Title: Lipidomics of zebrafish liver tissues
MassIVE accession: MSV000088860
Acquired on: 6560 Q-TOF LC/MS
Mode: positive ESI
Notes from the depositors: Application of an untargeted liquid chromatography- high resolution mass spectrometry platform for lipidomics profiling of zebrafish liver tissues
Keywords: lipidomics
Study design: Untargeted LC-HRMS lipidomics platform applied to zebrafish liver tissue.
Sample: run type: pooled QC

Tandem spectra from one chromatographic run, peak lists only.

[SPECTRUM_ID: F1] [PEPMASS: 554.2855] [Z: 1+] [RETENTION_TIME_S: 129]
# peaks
403.340|4
418.334|11
419.336|16
457.322|7
475.338|100

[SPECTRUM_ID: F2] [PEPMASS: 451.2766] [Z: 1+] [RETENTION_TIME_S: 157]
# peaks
97.066|14
359.194|5
391.255|16
432.246|12
451.273|100

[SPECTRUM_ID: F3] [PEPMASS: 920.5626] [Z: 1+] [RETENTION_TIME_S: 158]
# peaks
133.083|6
445.251|22
509.232|100
712.919|18
884.559|4
885.579|6

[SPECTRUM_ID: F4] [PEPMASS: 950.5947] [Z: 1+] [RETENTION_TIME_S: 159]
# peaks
435.303|100
436.296|7
441.336|31
459.349|38
538.253|5
538.346|4
539.262|14
853.639|5
854.299|5
871.643|10
914.413|7
950.585|19

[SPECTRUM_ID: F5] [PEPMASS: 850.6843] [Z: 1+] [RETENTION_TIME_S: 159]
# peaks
286.263|8
383.328|14
384.338|12
401.343|9
402.351|18
435.308|12
436.306|83
437.190|27
437.307|100
438.198|52
438.310|49
439.209|4
577.512|4

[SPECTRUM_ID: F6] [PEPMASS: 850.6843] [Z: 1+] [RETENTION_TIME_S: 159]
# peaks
109.062|15
127.109|14
227.176|17
232.211|20
361.206|11
383.326|14
435.303|33
436.305|20
437.192|89
437.307|65
438.198|100
438.311|33
439.203|17
765.389|14

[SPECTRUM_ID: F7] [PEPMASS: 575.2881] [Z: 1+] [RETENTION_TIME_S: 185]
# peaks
91.058|18
97.103|15
157.019|25
165.095|11
173.098|28
197.078|15
297.183|11
319.084|11
371.246|14
386.219|19
447.253|19
455.342|14
558.394|10
575.287|100

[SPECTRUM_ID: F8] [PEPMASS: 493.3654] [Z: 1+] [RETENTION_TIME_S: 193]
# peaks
81.017|11
184.073|100
248.165|6
295.129|4
419.369|9
447.361|17

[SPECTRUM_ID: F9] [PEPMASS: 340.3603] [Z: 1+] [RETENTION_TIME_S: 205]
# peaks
69.069|100
99.077|24
105.070|25
161.131|18
171.085|16
171.116|16
175.148|14
197.134|71
249.164|34
257.149|11
263.154|14
267.207|69

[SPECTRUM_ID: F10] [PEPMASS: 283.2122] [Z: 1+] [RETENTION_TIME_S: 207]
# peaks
60.081|51
69.070|99
209.077|91
210.136|84
213.240|69
225.073|75
227.143|100
247.240|52

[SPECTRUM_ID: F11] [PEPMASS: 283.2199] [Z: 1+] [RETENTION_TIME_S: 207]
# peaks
71.088|65
114.961|64
163.040|92
185.093|33
242.145|45
283.219|100

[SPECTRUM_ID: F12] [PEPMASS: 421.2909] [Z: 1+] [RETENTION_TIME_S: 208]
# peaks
183.041|30
265.136|13
341.262|16
361.233|21
363.242|5
389.268|14
403.282|100
404.284|12
421.297|16

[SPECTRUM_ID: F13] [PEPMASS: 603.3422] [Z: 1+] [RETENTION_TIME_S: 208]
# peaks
104.104|5
132.003|43
219.071|14
470.261|31
471.263|9
498.291|6
522.253|3
525.891|9
583.384|5
603.337|100

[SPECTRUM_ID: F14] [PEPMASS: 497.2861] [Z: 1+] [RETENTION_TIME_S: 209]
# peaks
86.096|8
95.084|4
104.106|4
148.957|9
184.073|100
185.076|25
209.167|4
441.216|8
479.327|4

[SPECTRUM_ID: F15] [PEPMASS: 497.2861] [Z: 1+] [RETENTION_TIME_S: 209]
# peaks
81.067|11
87.099|22
104.104|15
184.073|100
185.076|43
284.175|22
413.261|19
479.331|9
479.372|6

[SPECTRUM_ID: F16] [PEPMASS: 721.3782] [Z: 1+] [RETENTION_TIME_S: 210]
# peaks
87.031|7
244.951|5
283.016|18
369.331|16
414.269|13
555.343|3
557.809|7
559.107|12
605.304|15
605.350|6
663.465|19
721.371|100

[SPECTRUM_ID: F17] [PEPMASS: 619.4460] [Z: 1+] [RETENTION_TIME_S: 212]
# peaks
109.057|17
184.074|18
271.318|5
387.197|6
489.260|5
619.443|100

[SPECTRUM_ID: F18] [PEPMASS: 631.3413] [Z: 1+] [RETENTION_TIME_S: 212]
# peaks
131.083|45
221.141|14
342.147|56
360.360|18
446.256|100
549.330|39
571.068|12

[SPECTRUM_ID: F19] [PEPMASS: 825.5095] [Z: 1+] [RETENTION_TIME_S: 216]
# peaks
104.107|14
184.076|9
188.089|13
518.319|100
519.200|9
519.326|8
605.347|8
637.478|5
662.376|7

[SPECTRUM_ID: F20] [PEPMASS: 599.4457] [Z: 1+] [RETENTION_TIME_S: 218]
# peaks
86.098|6
89.062|8
104.107|100
146.982|6
168.966|3
198.971|3
236.052|4
313.270|5
390.254|3
437.204|27
459.248|55
518.323|84

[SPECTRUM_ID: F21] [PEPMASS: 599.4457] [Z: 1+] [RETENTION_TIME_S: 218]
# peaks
104.107|13
437.205|19
518.321|100
540.310|4
599.443|3

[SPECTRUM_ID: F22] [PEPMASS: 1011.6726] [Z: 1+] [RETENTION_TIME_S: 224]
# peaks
187.078|19
346.330|19
487.356|15
522.349|17
525.310|100
525.363|21
526.320|20
587.256|5
632.063|12

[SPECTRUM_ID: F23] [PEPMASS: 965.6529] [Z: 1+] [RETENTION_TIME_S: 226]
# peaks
346.329|8
462.300|10
480.309|100
486.342|9
487.352|50
797.567|5
965.657|6

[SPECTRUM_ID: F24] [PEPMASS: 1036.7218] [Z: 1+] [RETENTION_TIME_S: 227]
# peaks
104.107|15
227.082|33
492.304|16
528.396|23
548.375|25
549.372|17
551.378|100
1036.730|5

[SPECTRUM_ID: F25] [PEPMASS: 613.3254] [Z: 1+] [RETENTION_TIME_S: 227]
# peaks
104.107|90
515.410|6
531.317|100
532.270|10
532.337|34
553.296|28
554.292|36
555.295|28

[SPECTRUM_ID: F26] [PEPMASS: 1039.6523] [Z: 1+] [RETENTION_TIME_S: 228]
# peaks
531.315|27
553.383|15
1039.642|100

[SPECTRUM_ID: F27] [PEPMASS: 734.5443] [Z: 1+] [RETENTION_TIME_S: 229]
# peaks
85.100|18
424.258|12
593.396|8
734.539|100

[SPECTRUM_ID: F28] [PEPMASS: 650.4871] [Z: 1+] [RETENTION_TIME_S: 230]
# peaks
184.071|77
307.263|100
313.271|28
567.368|87
596.289|44

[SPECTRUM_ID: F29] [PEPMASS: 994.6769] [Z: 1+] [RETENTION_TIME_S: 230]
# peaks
508.325|17
509.336|100
994.668|4

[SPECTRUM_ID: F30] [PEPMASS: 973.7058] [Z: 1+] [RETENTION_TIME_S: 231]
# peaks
62.060|16
346.335|45
469.342|14
470.355|7
487.352|100
487.786|4
488.355|15
505.337|5
532.342|7

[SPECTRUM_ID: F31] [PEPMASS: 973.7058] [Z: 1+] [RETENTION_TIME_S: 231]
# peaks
62.060|11
347.188|6
469.342|15
486.346|11
487.353|100
488.357|7
602.345|5
973.693|48

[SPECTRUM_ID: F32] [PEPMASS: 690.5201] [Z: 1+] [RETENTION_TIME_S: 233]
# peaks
206.248|9
347.204|21
547.282|6
690.513|100

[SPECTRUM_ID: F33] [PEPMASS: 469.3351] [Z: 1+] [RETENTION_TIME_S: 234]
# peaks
195.100|17
269.132|22
282.279|16
297.295|24
327.199|7
328.290|100
451.305|4
469.328|10

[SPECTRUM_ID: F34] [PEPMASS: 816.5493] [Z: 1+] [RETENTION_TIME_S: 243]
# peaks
184.074|9
601.294|13
681.563|5
713.342|7
737.565|100
780.505|13
794.470|3
798.441|11

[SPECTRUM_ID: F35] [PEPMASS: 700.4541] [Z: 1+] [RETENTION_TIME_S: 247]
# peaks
83.049|6
184.068|21
371.104|10
373.210|100
374.215|6
385.134|6
517.386|28
639.301|5
641.382|9
700.451|21

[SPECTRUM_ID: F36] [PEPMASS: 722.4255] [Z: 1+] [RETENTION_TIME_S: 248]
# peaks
372.195|10
373.211|100
415.040|3
539.359|6
547.350|21
695.464|6
704.391|4
722.432|19

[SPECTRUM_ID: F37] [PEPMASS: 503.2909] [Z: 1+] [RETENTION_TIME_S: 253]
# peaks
87.042|3
120.967|3
145.996|6
195.002|8
231.121|4
341.304|23
381.297|4
443.256|14
461.263|100

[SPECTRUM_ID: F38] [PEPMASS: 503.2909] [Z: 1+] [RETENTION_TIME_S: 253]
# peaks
195.003|4
197.139|5
282.138|5
341.311|5
381.297|5
443.250|32
461.263|100
461.771|5
486.290|6

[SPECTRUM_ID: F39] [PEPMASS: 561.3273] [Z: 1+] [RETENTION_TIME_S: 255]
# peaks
86.097|100
104.116|37
201.167|69
465.858|31
474.997|23
503.253|44
520.269|19
520.304|26

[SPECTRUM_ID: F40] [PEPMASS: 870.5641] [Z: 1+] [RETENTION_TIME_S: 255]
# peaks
80.971|52
370.249|11
485.341|12
504.307|12
600.498|9
707.191|5
870.563|100

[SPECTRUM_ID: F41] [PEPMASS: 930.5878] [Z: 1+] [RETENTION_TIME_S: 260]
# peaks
146.983|14
300.160|17
678.377|7
729.503|9
730.511|11
853.495|17
871.519|8
872.520|7
912.576|63
913.583|13
930.575|100

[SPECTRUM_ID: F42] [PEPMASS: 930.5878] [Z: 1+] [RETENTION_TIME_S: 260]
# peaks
155.072|10
325.217|11
326.216|29
473.268|10
627.428|6
628.432|13
912.566|15
930.579|100

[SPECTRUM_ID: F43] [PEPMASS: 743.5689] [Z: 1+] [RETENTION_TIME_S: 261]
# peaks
121.039|60
173.105|29
372.064|14
439.299|100
615.803|38
665.427|12

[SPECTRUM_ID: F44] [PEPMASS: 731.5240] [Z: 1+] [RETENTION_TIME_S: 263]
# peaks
167.070|20
172.101|20
282.054|4
313.297|5
375.230|100
376.230|61
529.378|10
555.429|11

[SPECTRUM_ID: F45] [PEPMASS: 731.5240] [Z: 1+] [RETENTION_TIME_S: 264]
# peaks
184.070|12
325.206|7
375.228|100
587.344|12
661.557|7
731.524|5

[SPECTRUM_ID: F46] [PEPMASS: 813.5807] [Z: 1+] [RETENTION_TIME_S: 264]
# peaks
89.059|13
133.084|21
139.109|19
213.160|9
363.304|9
379.298|7
417.326|15
491.269|13
629.397|9
663.565|23
673.377|8
681.578|100
699.585|13
741.568|6

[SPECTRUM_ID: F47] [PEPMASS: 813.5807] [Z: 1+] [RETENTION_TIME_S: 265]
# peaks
213.164|19
429.115|17
663.555|15
681.582|100
683.350|14
699.589|17
716.617|8
734.633|52
743.529|6
761.533|6
805.549|6
811.140|4

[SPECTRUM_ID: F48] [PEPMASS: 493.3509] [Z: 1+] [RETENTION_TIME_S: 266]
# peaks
195.101|12
271.118|8
329.206|31
493.352|100

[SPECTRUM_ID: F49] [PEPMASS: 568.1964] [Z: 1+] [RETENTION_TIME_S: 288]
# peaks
223.062|10
237.080|31
258.106|4
259.199|10
281.054|100
282.055|8
345.147|14
355.070|52
356.079|27
371.103|63
371.167|4
446.124|8
503.107|21
519.147|16

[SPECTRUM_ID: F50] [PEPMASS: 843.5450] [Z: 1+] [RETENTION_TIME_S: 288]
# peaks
184.073|9
228.086|10
239.263|32
492.304|10
692.606|14
702.484|7
737.066|5
763.383|6
843.542|100

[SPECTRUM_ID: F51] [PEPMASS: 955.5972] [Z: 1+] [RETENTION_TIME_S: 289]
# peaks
73.063|32
101.057|16
749.551|5
895.515|9
896.504|11
938.591|13
955.591|100

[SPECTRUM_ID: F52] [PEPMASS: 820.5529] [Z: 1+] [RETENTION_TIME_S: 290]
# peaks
73.066|12
86.095|12
91.066|19
184.074|16
343.231|17
462.221|11
464.216|10
709.373|3
738.639|4
741.599|9
802.501|5
803.568|14
820.548|100

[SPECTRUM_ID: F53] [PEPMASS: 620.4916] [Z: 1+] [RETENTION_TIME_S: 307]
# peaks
179.116|10
189.164|44
309.222|47
313.279|29
337.222|50
337.292|23
399.201|35
501.292|100
535.163|38

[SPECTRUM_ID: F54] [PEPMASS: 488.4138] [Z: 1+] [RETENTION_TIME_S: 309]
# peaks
89.060|54
137.045|37
176.082|15
326.292|46
407.302|20
429.094|25
433.249|100

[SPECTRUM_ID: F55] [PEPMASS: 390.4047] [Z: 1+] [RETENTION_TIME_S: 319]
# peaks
91.053|8
93.031|4
111.080|7
149.025|31
297.085|4
297.332|10
298.338|13
390.402|100

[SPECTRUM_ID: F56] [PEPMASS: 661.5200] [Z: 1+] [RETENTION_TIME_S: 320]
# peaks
73.063|13
123.043|16
161.094|21
179.064|14
211.093|13
217.074|10
329.245|40
355.258|100
356.262|16
644.467|6

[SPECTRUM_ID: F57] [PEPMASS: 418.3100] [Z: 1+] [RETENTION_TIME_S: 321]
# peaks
71.085|78
85.099|65
121.098|3
149.022|100
191.103|10
197.074|4

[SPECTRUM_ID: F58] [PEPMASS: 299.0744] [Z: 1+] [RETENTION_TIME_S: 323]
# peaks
281.048|100

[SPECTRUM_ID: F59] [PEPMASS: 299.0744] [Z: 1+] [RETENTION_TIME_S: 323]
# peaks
147.119|100
250.990|15
281.052|30
283.042|45

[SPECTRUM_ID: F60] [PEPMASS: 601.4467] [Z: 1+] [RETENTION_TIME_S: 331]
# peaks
106.070|19
108.088|26
123.077|35
167.143|27
201.162|13
235.200|28
281.245|11
289.177|11
321.185|22
398.400|3
523.894|18
601.443|100
